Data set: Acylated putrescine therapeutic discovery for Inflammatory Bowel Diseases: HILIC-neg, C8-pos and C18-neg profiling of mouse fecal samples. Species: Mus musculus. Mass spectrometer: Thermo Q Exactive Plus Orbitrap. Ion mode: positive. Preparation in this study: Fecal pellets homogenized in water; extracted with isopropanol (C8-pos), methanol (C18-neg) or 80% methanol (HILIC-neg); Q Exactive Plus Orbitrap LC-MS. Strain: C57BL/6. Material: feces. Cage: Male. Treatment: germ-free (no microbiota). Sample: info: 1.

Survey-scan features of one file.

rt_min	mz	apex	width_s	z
6.15	402.357	3.2e5	4	1
6.15	578.441	2.5e5	5	1
6.15	388.341	4.4e5	4	1
6.15	429.372	4.4e5	5	-
6.16	606.110	2.3e5	7	-
6.17	659.467	2.0e5	6	-
6.19	324.326	3.2e5	5	1
6.19	605.776	2.1e5	7	-
6.19	629.782	2.9e5	6	-
6.19	644.792	2.4e5	6	3
6.20	484.472	2.4e5	4	1
6.20	373.331	4.6e5	4	1
6.21	423.325	1.2e6	4	1
6.21	441.336	3.7e5	4	1
6.21	644.457	2.3e5	5	-
6.22	415.357	1.1e6	5	1
6.22	437.339	6.7e5	4	1
6.22	615.106	3.2e5	8	-
6.22	288.921	2.7e5	19	-
6.22	472.378	2.7e5	4	1
6.23	630.116	3.3e5	7	-
6.23	449.153	3.8e5	17	-
6.24	615.441	3.4e5	7	3
6.24	600.431	3.1e5	8	3
6.25	252.045	2.2e5	16	-
6.27	585.755	3.2e5	7	3
6.27	629.402	3.0e5	4	1
6.27	669.149	2.4e5	7	3
6.28	417.372	9.1e5	5	1
6.28	434.399	3.0e5	4	1
6.29	354.269	7.9e5	29	1
6.29	399.362	4.0e5	3	-
6.29	556.405	2.6e5	9	3
6.29	306.276	1.0e6	25	1
6.29	323.225	7.5e5	5	1
6.29	326.305	7.5e5	3	1
6.29	309.278	6.9e5	3	1
6.29	278.245	4.6e5	14	-
6.29	369.230	3.4e5	5	-
6.29	377.266	3.3e5	31	1
6.29	571.415	3.0e5	7	3
6.29	407.293	2.8e5	5	-
6.29	432.383	2.5e5	8	1
6.29	541.730	2.3e5	6	-
6.30	266.172	9.0e5	5	1
6.30	439.354	7.1e5	3	1
6.30	383.246	5.6e5	5	1
6.30	256.227	3.6e5	5	1
6.30	697.465	2.3e5	4	1
6.30	329.242	1.0e6	3	1
6.30	391.212	8.4e5	5	1
6.30	607.496	7.4e5	3	1
6.30	629.478	5.7e5	3	1
6.30	355.251	4.9e5	4	-
6.30	723.541	4.6e5	9	-
6.30	405.228	2.8e5	5	1
6.31	571.080	3.3e5	7	-
6.31	639.798	3.0e5	7	-
6.31	459.200	2.9e5	6	-
6.31	654.809	2.7e5	7	-
6.32	444.382	5.3e5	7	-
6.32	610.447	2.5e5	8	-
6.32	625.123	2.9e5	7	3
6.32	654.474	2.4e5	7	-
6.33	724.042	4.4e5	8	2
6.33	413.341	2.8e5	4	1
6.34	343.320	3.8e5	4	1
6.34	640.133	3.1e5	5	-
6.35	363.366	5.3e5	4	1
6.35	383.291	3.8e5	4	-
6.35	610.781	2.7e5	7	-
6.36	376.378	4.8e5	4	1
6.36	663.804	2.4e5	6	1
6.36	725.625	2.2e5	3	-
6.36	595.772	2.3e5	8	3
6.36	580.400	6.9e5	4	1
6.36	711.646	2.8e5	3	1
6.37	383.366	5.5e5	5	1
6.37	664.138	2.2e5	6	3
6.38	334.308	6.9e5	5	-
6.38	649.128	3.0e5	8	-
6.39	343.368	2.4e5	3	-
6.39	634.453	3.4e5	7	-
6.39	581.096	2.3e5	8	-
6.40	649.463	3.0e5	7	-
6.40	252.045	2.1e5	10	-
6.40	411.362	2.0e5	4	1
6.41	488.446	1.3e6	4	1
6.41	415.356	3.5e5	5	1
6.41	581.430	2.2e5	5	-
6.43	634.788	3.4e5	8	-
6.43	703.507	2.5e5	6	-
6.43	441.333	2.1e5	4	-
6.43	585.430	2.4e5	4	-
6.44	619.778	3.2e5	7	3
6.44	613.386	4.9e5	4	1
6.44	425.341	4.7e5	5	1
6.44	810.494	4.5e5	4	1
6.44	605.437	4.2e5	7	-
6.44	349.241	2.6e5	3	1
6.45	688.496	2.7e5	7	-
6.45	417.228	2.6e5	4	1
6.46	467.328	3.5e5	3	1
6.46	605.102	3.3e5	7	-
6.46	605.771	2.3e5	7	-
6.46	654.545	2.1e5	3	1
6.46	664.436	3.7e5	3	1
6.46	703.171	2.3e5	7	1
6.47	688.831	2.9e5	7	-
6.47	879.719	2.9e5	3	1
6.47	775.076	2.4e5	8	-
6.47	474.430	2.2e5	4	-
6.48	673.820	3.7e5	7	3
6.48	561.076	2.9e5	6	3
6.48	494.360	9.3e5	4	1
6.48	934.745	8.0e5	3	1
6.48	575.752	3.7e5	4	1
6.48	788.688	1.3e6	3	1
6.48	574.409	5.2e5	5	1
6.48	718.630	4.5e5	6	1
6.48	590.762	3.7e5	6	3
6.48	690.600	3.6e5	6	-
6.48	766.705	2.5e5	3	-
6.48	774.574	2.5e5	8	-
6.48	712.837	2.3e5	4	-
6.49	393.333	5.1e5	4	1
6.49	397.398	2.5e5	5	-
6.49	659.480	4.9e5	7	-
6.49	398.373	2.1e5	6	-
6.50	723.599	1.2e6	3	-
6.50	759.671	6.0e5	4	-
6.50	590.426	4.5e5	7	-
6.50	538.423	3.5e5	3	-
6.50	622.631	2.5e5	5	-
6.50	752.561	7.6e5	7	-
6.50	436.414	3.6e5	3	-
6.50	732.659	3.5e5	4	-
6.50	411.430	2.4e5	5	-
6.50	282.278	2.2e5	5	-
6.51	573.405	1.2e6	6	-
6.51	446.399	8.8e5	6	1
6.51	615.118	4.0e5	6	-
6.51	355.367	2.8e5	5	1
6.51	383.399	2.4e5	5	-
6.51	496.375	9.0e5	4	1
6.51	724.603	6.1e5	4	-
6.51	621.628	4.9e5	6	-
6.51	760.673	3.5e5	3	-
6.51	576.086	3.2e5	7	3
6.51	683.486	3.1e5	5	-
6.51	437.446	2.2e5	5	1
6.52	753.063	7.3e5	9	-
6.52	644.469	3.8e5	4	-
6.52	629.794	3.4e5	7	1
6.52	303.303	3.1e5	3	1
6.52	659.814	2.4e5	4	-
6.52	733.663	2.1e5	3	-
6.52	396.394	1.3e6	5	-
6.52	397.378	4.0e5	4	-
6.52	593.596	3.4e5	5	1
6.52	507.719	2.9e5	7	3
6.52	422.293	2.8e5	3	-
6.53	453.369	4.5e5	7	-
6.53	630.462	3.9e5	2	-
6.53	753.564	3.6e5	5	-
6.53	615.787	3.0e5	6	-
6.53	600.444	4.6e5	7	-
6.53	659.145	3.9e5	6	-
6.53	644.804	3.8e5	7	3
6.53	477.315	3.3e5	3	-
6.53	698.162	2.9e5	3	-
6.54	724.681	4.7e5	3	1
6.54	683.151	2.8e5	7	2
6.54	413.377	6.2e5	4	1
6.54	295.299	5.8e5	4	1
6.54	639.459	3.7e5	9	-
6.54	471.298	3.5e5	3	1
6.54	546.399	2.6e5	6	3
6.54	445.388	2.4e5	2	-
6.54	669.145	2.3e5	5	-
6.54	706.396	2.0e5	3	-
6.55	630.128	3.7e5	9	-
6.55	435.324	3.4e5	4	1
6.55	712.412	3.4e5	4	1
6.55	425.302	1.3e6	4	1
6.55	448.414	5.7e5	5	1
6.55	600.778	3.4e5	7	-
6.56	444.384	5.0e5	4	-
6.56	645.428	1.0e6	4	1
6.56	443.388	2.8e5	6	-
6.56	623.418	2.7e5	5	-
6.56	827.635	2.5e5	4	-
6.56	428.350	5.0e5	3	1
6.56	639.124	3.5e5	6	-
6.56	615.453	3.4e5	7	-
6.56	668.475	3.2e5	3	3
6.56	751.868	2.3e5	3	3
6.56	739.604	2.2e5	4	-
6.56	737.193	2.1e5	7	3
6.57	971.750	1.1e6	3	1
